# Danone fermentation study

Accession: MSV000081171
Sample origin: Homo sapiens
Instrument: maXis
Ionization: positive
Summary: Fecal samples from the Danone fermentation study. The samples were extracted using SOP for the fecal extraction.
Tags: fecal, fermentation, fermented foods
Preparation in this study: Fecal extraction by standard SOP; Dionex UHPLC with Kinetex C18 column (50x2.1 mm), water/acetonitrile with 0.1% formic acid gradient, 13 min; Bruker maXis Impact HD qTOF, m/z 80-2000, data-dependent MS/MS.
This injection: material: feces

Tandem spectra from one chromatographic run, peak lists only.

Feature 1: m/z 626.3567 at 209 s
```text
    89.059:12
    133.086:15
    177.112:21
    221.133:11
    265.172:9
    285.157:15
    301.155:18
    329.148:15
    343.160:16
    344.173:27
    408.232:10
    467.239:9
    468.246:100
    469.260:24
    500.278:9
    593.332:67
    594.338:25
    623.337:11
    623.865:15
    624.286:19
    624.376:21
    626.353:90
```

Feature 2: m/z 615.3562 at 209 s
```text
    89.060:62
    133.085:100
    155.104:49
    167.068:38
    177.112:49
    190.080:33
    202.090:76
    210.117:38
    232.130:39
    253.145:39
    303.118:38
    315.172:59
    325.153:40
    337.100:81
    365.148:77
    366.148:58
    367.160:42
    491.232:34
    492.255:51
    494.257:34
    613.305:67
    613.363:43
```

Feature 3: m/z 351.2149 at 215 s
```text
    83.052:2
    125.095:1
    127.075:2
    171.115:2
    172.095:1
    177.078:2
    180.099:2
    198.009:2
    211.158:2
    244.026:1
    249.082:2
    265.150:1
    277.020:2
    286.195:2
    298.987:2
    315.194:3
    323.711:2
    328.148:2
    333.997:2
    349.120:3
    349.163:30
    351.215:100
```

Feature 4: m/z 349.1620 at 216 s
```text
    81.069:4
    95.049:4
    145.106:6
    153.094:6
    160.079:5
    161.098:7
    170.131:4
    181.111:4
    182.995:3
    194.115:6
    198.142:3
    201.078:4
    247.020:4
    250.946:5
    263.098:3
    265.084:4
    277.114:4
    329.209:3
    333.208:8
    347.113:5
    347.158:6
    349.163:100
```

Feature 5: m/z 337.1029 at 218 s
```text
    117.997:1
    164.072:1
    165.075:1
    169.085:1
    208.105:1
    215.027:1
    215.126:1
    230.079:2
    235.058:1
    268.066:1
    272.100:1
    292.091:1
    295.132:1
    304.675:1
    307.187:1
    311.176:1
    320.090:2
    322.099:1
    335.110:1
    335.182:13
    335.293:1
    337.105:100
```

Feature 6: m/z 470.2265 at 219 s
```text
    105.035:10
    147.116:13
    160.992:14
    213.098:14
    217.059:9
    232.059:9
    247.084:10
    251.127:10
    261.094:13
    281.032:10
    282.142:10
    337.191:9
    345.146:100
    346.142:16
    368.223:10
    385.128:15
    440.742:10
    467.208:11
    467.246:19
    468.220:10
    468.282:14
    470.230:38
```

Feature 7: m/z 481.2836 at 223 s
```text
    147.118:7
    169.106:18
    179.116:7
    195.115:8
    197.135:7
    205.125:7
    209.115:8
    227.142:8
    245.119:10
    251.126:7
    251.167:17
    271.170:8
    306.172:8
    325.177:8
    367.201:8
    409.234:16
    427.246:9
    463.267:47
    464.278:13
    479.217:15
    479.273:7
    481.281:100
```

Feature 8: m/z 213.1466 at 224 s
```text
    97.068:5
    105.033:13
    106.039:17
    107.086:5
    133.104:4
    136.121:6
    137.139:5
    147.063:6
    149.062:19
    150.062:29
    152.155:5
    153.014:5
    163.077:4
    170.095:4
    171.083:5
    176.150:13
    183.835:5
    184.201:5
    194.166:9
    195.122:5
    211.175:5
    213.146:100
```

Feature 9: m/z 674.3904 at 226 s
```text
    131.088:4
    144.060:5
    149.062:7
    244.097:5
    257.132:7
    304.179:5
    337.109:8
    343.163:14
    351.197:6
    360.135:5
    363.137:5
    365.138:33
    391.086:7
    407.201:5
    417.214:4
    422.204:9
    423.218:6
    424.222:14
    425.236:9
    549.308:20
    550.309:13
    674.387:100
```

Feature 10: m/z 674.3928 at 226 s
```text
    215.034:11
    261.108:9
    290.883:9
    304.842:8
    327.071:12
    337.111:38
    343.164:11
    351.198:8
    360.212:11
    365.139:45
    422.215:9
    424.220:16
    425.230:22
    433.214:9
    435.672:8
    460.660:10
    467.170:10
    531.993:11
    549.305:45
    550.311:16
    672.281:11
    674.392:100
```

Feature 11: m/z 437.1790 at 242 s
```text
    81.070:7
    142.088:5
    145.029:8
    149.059:7
    155.110:6
    166.060:5
    166.828:6
    177.053:13
    201.055:7
    207.135:6
    218.126:8
    253.144:8
    257.128:8
    258.136:9
    295.151:7
    314.193:6
    315.208:100
    316.207:14
    377.165:15
    396.651:5
    435.259:15
    437.175:91
```

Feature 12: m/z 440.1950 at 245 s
```text
    125.100:16
    145.026:33
    160.992:13
    173.133:10
    176.059:10
    177.055:100
    178.055:18
    233.078:24
    236.138:11
    261.117:20
    266.087:9
    284.686:10
    315.209:29
    316.209:26
    317.204:12
    332.129:10
    351.087:20
    378.156:16
    390.212:10
    421.287:15
    437.182:40
    438.181:52
```

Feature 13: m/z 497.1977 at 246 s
```text
    117.069:6
    176.117:4
    257.114:4
    259.095:68
    260.097:7
    261.110:100
    262.112:21
    377.163:6
    378.158:5
    437.175:14
    497.199:69
```

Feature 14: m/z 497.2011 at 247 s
```text
    259.095:100
    260.098:14
    261.111:54
    262.116:7
    497.201:18
```

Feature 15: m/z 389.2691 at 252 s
```text
    133.101:7
    145.099:8
    169.102:8
    175.110:9
    197.133:8
    199.149:8
    209.132:8
    211.145:8
    223.148:8
    225.129:8
    243.138:10
    245.152:16
    271.169:16
    297.188:9
    311.200:8
    335.237:48
    336.238:8
    353.246:100
    354.248:22
    371.259:48
    372.260:13
    389.266:53
```

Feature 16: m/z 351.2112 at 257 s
```text
    127.106:14
    128.080:11
    135.120:10
    149.134:10
    151.096:21
    163.075:9
    168.112:9
    179.113:11
    182.083:11
    183.100:15
    183.129:9
    196.913:10
    197.007:11
    240.050:10
    244.086:15
    285.069:9
    315.199:10
    319.168:14
    331.120:9
    332.256:9
    349.201:53
    351.212:100
```

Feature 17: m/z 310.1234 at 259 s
```text
    100.022:46
    116.017:41
    117.017:7
    118.034:24
    166.957:100
    168.953:5
    184.968:20
    198.000:13
    205.120:7
    223.016:6
    254.063:7
    273.178:5
    279.084:7
    293.213:5
    310.124:19
```

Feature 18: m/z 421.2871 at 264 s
```text
    130.067:49
    149.021:28
    149.060:57
    158.109:29
    180.107:31
    193.050:25
    199.149:28
    235.125:25
    243.209:26
    270.087:34
    274.107:45
    293.185:66
    295.158:29
    332.055:25
    349.292:26
    361.189:31
    382.066:25
    385.295:25
    385.321:25
    386.303:33
    403.277:53
    419.244:100
```

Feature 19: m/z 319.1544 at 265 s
```text
    79.055:7
    132.072:8
    133.100:12
    136.116:10
    149.060:9
    150.068:8
    153.099:10
    158.023:12
    158.073:10
    189.167:9
    196.076:10
    201.159:8
    217.070:8
    229.164:8
    232.864:9
    257.221:12
    262.182:10
    265.028:7
    302.150:12
    303.272:7
    311.046:9
    319.151:100
```

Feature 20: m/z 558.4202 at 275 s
```text
    117.093:99
    131.071:35
    175.131:100
    176.137:31
    201.165:23
    207.132:45
    221.092:26
    233.169:35
    251.059:28
    261.111:24
    265.181:24
    291.214:26
    292.215:23
    296.166:25
    319.185:26
    335.193:24
    337.106:61
    384.189:25
    541.399:48
    542.400:28
    556.394:25
    558.428:54
```

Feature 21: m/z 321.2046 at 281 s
```text
    144.974:7
    164.052:8
    164.089:8
    166.096:8
    177.002:10
    188.053:9
    190.064:7
    201.126:8
    215.035:8
    221.079:8
    221.104:7
    221.988:10
    233.103:8
    245.132:7
    248.105:7
    266.135:8
    291.173:9
    301.118:8
    301.253:8
    308.928:8
    319.193:29
    321.204:100
```

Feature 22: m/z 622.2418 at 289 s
```text
    233.080:5
    245.138:5
    267.169:5
    335.227:4
    337.103:100
    338.114:11
```

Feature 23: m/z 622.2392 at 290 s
```text
    146.960:15
    149.063:18
    227.125:15
    233.075:14
    283.128:14
    285.052:14
    307.092:44
    307.188:22
    337.036:16
    337.104:100
    338.103:17
    342.903:14
    365.136:20
    382.140:13
    456.227:13
    518.155:12
    565.249:12
    583.400:16
    587.244:21
    588.250:14
    589.180:12
    619.394:15
```

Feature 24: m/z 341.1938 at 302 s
```text
    85.064:7
    91.057:8
    95.048:8
    98.982:6
    105.035:44
    109.103:16
    119.084:9
    121.064:7
    123.080:18
    133.090:10
    137.130:9
    138.134:9
    139.113:7
    144.078:8
    149.058:10
    163.076:100
    227.130:7
    269.147:8
    270.129:7
    339.111:20
    339.174:12
    341.193:63
```

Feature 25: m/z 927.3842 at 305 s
```text
    117.073:4
    167.086:5
    169.105:5
    181.101:4
    247.148:4
    305.185:8
    321.932:4
    365.213:6
    366.214:5
    566.961:5
    567.250:6
    627.275:5
    747.315:6
    790.990:5
    807.347:5
    808.331:6
    867.368:25
    868.370:14
    923.016:45
    924.023:12
    925.009:4
    927.383:100
```

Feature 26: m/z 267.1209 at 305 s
```text
    129.067:6
    149.095:5
    149.131:5
    154.942:6
    179.002:6
    183.070:7
    190.000:7
    197.009:5
    199.064:5
    203.182:7
    211.060:6
    215.182:6
    222.187:5
    238.031:7
    243.053:4
    243.284:4
    247.128:4
    249.146:5
    254.033:7
    265.026:10
    265.185:5
    267.120:100
```

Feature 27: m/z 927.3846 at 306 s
```text
    177.093:2
    193.098:2
    247.937:2
    306.195:2
    365.215:4
    447.209:2
    507.239:2
    567.256:3
    627.275:5
    687.296:3
    747.320:3
    791.002:2
    807.345:5
    808.334:2
    867.367:16
    868.374:7
    869.367:3
    922.026:2
    923.015:28
    924.014:9
    925.029:2
    927.386:100
```

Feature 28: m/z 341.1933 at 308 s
```text
    75.044:5
    105.033:20
    119.085:4
    131.090:4
    155.011:4
    163.075:100
    183.035:4
    185.121:5
    206.133:5
    239.129:5
    269.143:9
    279.052:4
    285.132:7
    287.177:6
    311.059:5
    339.103:8
    339.243:5
    341.193:75
```

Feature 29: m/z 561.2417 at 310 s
```text
    110.112:5
    133.088:6
    151.087:6
    185.119:5
    187.051:15
    193.121:5
    265.095:5
    321.160:11
    359.192:6
    367.171:6
    381.175:11
    385.203:5
    420.111:5
    441.202:13
    461.319:5
    465.227:6
    501.229:6
    502.232:7
    505.311:5
    559.228:8
    559.319:9
    561.247:100
```

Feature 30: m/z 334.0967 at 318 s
```text
    105.034:13
    149.060:100
    150.064:14
    334.097:23
```

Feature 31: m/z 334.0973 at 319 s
```text
    105.034:12
    149.060:100
    150.063:13
    334.098:26
```

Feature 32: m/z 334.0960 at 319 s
```text
    105.034:13
    149.060:100
    150.064:14
    197.013:4
    215.024:5
    334.096:22
```

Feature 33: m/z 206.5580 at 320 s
```text
    83.059:4
    105.033:100
    106.037:7
    123.083:5
    147.117:5
    149.996:5
    151.081:6
    164.966:5
    165.116:22
    179.001:14
    186.042:5
    190.012:5
    194.975:8
    195.048:18
    195.773:8
    195.981:5
    196.063:8
    196.985:5
    197.014:27
    200.986:5
    204.057:10
    204.976:5
```

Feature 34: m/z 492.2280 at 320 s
```text
    105.033:8
    149.060:21
    179.003:6
    197.014:7
    215.021:6
    334.097:100
    335.100:11
    371.079:4
    475.106:10
```

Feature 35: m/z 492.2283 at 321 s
```text
    105.033:9
    149.060:22
    160.990:4
    179.003:6
    197.012:7
    215.024:10
    334.096:100
    335.099:12
    475.108:10
```

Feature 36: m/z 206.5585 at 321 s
```text
    95.048:4
    99.079:5
    102.926:8
    105.010:4
    105.033:100
    119.088:6
    123.111:7
    124.080:4
    148.087:7
    150.062:4
    150.989:4
    165.116:24
    166.100:7
    168.995:6
    173.125:7
    179.005:22
    195.049:11
    197.011:26
    197.036:5
    199.124:7
    204.059:18
    205.056:5
```

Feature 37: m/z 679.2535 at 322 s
```text
    337.104:40
    338.108:13
    363.125:5
    365.136:100
    366.140:23
    677.451:6
```

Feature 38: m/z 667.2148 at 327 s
```text
    233.076:6
    337.105:100
    338.108:15
    339.253:15
    353.101:12
    373.223:9
```

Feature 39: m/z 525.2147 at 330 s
```text
    83.083:22
    105.035:32
    117.094:25
    136.086:20
    151.065:21
    157.080:23
    157.100:21
    189.015:20
    227.094:20
    229.063:24
    261.106:31
    293.168:21
    300.056:19
    305.103:100
    349.209:27
    403.175:54
    409.125:84
    410.128:35
    480.250:21
    502.544:19
    507.331:32
    523.315:34
```

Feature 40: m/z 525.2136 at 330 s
```text
    106.053:2
    133.083:2
    149.046:3
    150.065:2
    157.085:4
    163.081:3
    191.066:2
    191.082:2
    199.147:4
    205.154:2
    233.088:3
    241.112:3
    261.111:9
    279.116:2
    287.059:3
    305.096:6
    307.355:2
    403.165:3
    404.168:3
    409.120:6
    498.487:2
    525.208:100
```

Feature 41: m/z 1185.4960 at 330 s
```text
    131.089:2
    249.066:2
    308.176:2
    383.241:3
    401.239:2
    564.303:2
    645.298:2
    705.319:3
    765.340:3
    825.361:3
    826.374:2
    885.382:6
    945.411:5
    946.421:3
    1005.440:5
    1006.421:3
    1065.445:10
    1066.451:6
    1125.478:15
    1126.484:7
    1182.571:2
    1185.495:100
```

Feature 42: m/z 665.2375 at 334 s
```text
    337.105:45
    338.109:12
    351.121:100
    352.122:25
    353.126:5
```

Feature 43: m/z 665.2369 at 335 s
```text
    337.105:66
    338.110:15
    351.120:100
    352.126:21
    353.131:4
```

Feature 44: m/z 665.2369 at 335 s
```text
    337.105:70
    338.109:13
    351.120:100
    352.126:24
```

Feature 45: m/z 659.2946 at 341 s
```text
    289.119:7
    337.105:14
    345.181:100
    346.185:19
```

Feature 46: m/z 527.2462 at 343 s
```text
    85.030:7
    109.062:8
    111.077:9
    133.068:7
    177.113:9
    191.105:9
    196.123:7
    205.130:9
    223.091:9
    229.198:8
    239.130:8
    243.205:9
    344.094:8
    509.216:8
    511.394:8
    512.391:8
    516.305:11
    524.328:9
    525.155:10
    525.281:14
    525.322:8
    527.246:100
```

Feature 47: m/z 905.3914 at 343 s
```text
    128.030:11
    155.085:12
    170.105:12
    187.110:10
    199.117:11
    209.129:21
    251.177:13
    291.116:26
    319.134:15
    357.155:16
    369.110:12
    457.109:11
    545.261:15
    546.261:13
    549.301:11
    593.334:11
    605.282:27
    756.392:11
    845.377:27
    846.372:21
    847.374:12
    905.386:100
```

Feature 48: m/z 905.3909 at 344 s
```text
    129.100:6
    206.109:7
    291.114:16
    439.443:6
    485.249:8
    488.869:6
    545.263:7
    593.329:6
    596.010:6
    599.349:8
    605.281:16
    606.270:6
    700.388:6
    717.416:7
    725.346:8
    776.561:8
    828.281:6
    845.367:16
    846.360:7
    848.426:9
    903.544:10
    905.392:100
```

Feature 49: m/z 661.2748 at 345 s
```text
    133.097:4
    156.079:4
    177.114:6
    188.096:5
    245.212:5
    291.096:11
    319.231:4
    337.106:45
    338.117:7
    345.181:18
    346.183:6
    347.158:100
    348.167:8
    349.176:9
    365.139:14
    366.137:4
    384.217:5
    395.196:5
    425.233:5
    596.101:5
    628.257:5
    659.398:5
```

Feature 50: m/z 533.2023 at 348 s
```text
    105.034:16
    163.075:19
    197.011:5
    215.021:5
    362.129:100
    363.129:8
    503.139:26
    504.143:7
```

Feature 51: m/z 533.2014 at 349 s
```text
    105.033:12
    163.077:11
    197.016:4
    215.014:4
    362.128:100
    363.131:15
    503.140:10
    504.145:8
    531.352:5
```

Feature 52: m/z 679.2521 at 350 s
```text
    337.106:100
    338.110:24
    365.137:61
    366.140:11
    676.406:4
    676.901:5
```

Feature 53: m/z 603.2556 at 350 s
```text
    259.094:6
    261.109:86
    262.108:17
    263.116:7
    365.138:100
    366.141:25
    601.382:5
```

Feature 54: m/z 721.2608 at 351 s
```text
    163.077:25
    164.079:5
    365.136:100
    366.141:25
    379.114:45
    380.123:10
    717.951:4
```

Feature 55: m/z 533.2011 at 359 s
```text
    105.034:10
    149.060:4
    163.075:21
    215.025:5
    301.110:6
    362.128:100
    363.131:12
    399.109:8
    503.139:12
    504.142:5
```

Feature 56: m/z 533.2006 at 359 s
```text
    105.034:8
    163.075:18
    215.025:4
    301.110:4
    362.129:100
    363.130:13
    399.113:8
    503.138:15
    504.142:4
```

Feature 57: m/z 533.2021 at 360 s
```text
    105.034:5
    163.076:10
    362.129:100
    363.132:12
    399.112:7
    503.140:11
    521.150:4
```

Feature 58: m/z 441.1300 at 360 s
```text
    101.071:18
    105.033:12
    163.076:100
    164.080:6
```

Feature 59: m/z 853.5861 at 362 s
```text
    89.059:4
    97.026:4
    119.088:3
    133.086:11
    149.137:4
    159.094:3
    161.096:3
    163.076:5
    220.112:4
    247.202:3
    292.231:3
    347.147:3
    365.137:8
    509.135:3
    509.285:3
    510.260:4
    511.252:3
    808.004:14
    809.012:6
    849.638:3
    850.073:5
    853.587:100
```

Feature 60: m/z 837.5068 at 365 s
```text
    89.060:8
    133.086:10
    166.090:2
    177.111:5
    221.140:3
    247.206:5
    265.164:2
    291.230:4
    451.230:3
    826.505:3
    833.551:4
    834.487:3
    835.024:52
    835.523:48
    837.502:100
```

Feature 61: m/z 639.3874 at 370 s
```text
    85.102:2
    87.043:1
    89.059:8
    121.065:4
    127.149:2
    133.086:10
    155.099:2
    177.113:7
    199.126:3
    221.139:3
    243.152:3
    247.206:3
    265.164:3
    291.234:5
    407.203:2
    451.232:2
    628.390:6
    628.892:4
    636.380:4
    636.905:27
    637.408:22
    639.384:100
```

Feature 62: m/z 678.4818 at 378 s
```text
    89.059:24
    121.061:5
    133.085:17
    175.099:10
    177.112:8
    210.117:7
    233.073:6
    247.206:13
    298.167:6
    337.104:64
    338.107:15
    359.230:6
    365.136:100
    366.140:21
    367.146:5
    379.155:10
    385.188:7
    556.325:5
    661.457:12
    662.446:6
    675.441:12
    678.475:67
```

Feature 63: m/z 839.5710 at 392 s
```text
    89.059:2
    133.084:1
    177.110:1
    835.614:3
    836.620:2
    837.627:1
    839.572:100
```
